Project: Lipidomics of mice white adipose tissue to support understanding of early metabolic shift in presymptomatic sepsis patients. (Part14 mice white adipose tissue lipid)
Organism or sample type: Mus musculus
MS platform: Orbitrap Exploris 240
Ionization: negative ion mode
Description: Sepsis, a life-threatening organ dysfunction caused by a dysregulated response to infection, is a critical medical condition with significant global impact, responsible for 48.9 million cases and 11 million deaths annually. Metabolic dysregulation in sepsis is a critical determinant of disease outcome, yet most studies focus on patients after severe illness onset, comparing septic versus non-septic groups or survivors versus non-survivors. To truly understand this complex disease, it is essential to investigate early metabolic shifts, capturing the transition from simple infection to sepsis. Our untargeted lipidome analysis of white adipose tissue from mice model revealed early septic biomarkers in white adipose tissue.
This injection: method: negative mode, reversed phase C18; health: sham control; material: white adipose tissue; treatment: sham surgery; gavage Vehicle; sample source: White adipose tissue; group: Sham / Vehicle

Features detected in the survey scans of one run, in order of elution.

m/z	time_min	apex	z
300.999	0.64	5.4e5	-
461.977	0.64	3.9e5	1
507.983	0.64	3.2e5	-
497.955	0.64	3.0e5	-
277.015	0.64	2.0e5	-
387.000	0.64	1.9e5	-
405.925	0.64	1.9e5	-
226.007	0.64	1.7e5	-
378.977	0.64	1.4e5	-
471.938	0.64	1.2e5	-
415.953	0.64	1.2e5	-
225.008	0.65	1.1e6	-
385.961	0.65	1.1e6	1
535.996	0.65	8.6e5	1
365.903	0.65	6.8e5	1
241.039	0.65	6.1e5	-
228.960	0.65	2.6e5	-
479.029	0.65	2.5e5	-
357.966	0.65	1.9e5	-
227.005	0.65	1.3e5	-
309.963	0.66	1.1e6	1
319.080	0.66	4.5e5	-
384.000	0.66	2.7e5	1
283.006	0.66	2.3e5	-
282.009	0.66	1.9e5	-
342.992	0.66	1.7e5	-
459.998	0.66	1.7e5	-
327.976	0.66	1.6e5	-
327.932	0.66	1.3e5	-
299.934	0.67	8.0e5	-
338.004	0.67	1.5e5	-
301.931	0.68	3.2e5	-
610.015	0.68	1.8e5	-
289.906	0.70	2.6e5	-
479.944	0.70	1.5e5	-
433.006	0.71	2.0e5	-
291.902	0.71	1.6e5	-
401.950	0.72	2.9e5	-
407.940	0.72	2.2e5	-
317.037	0.72	1.7e5	-
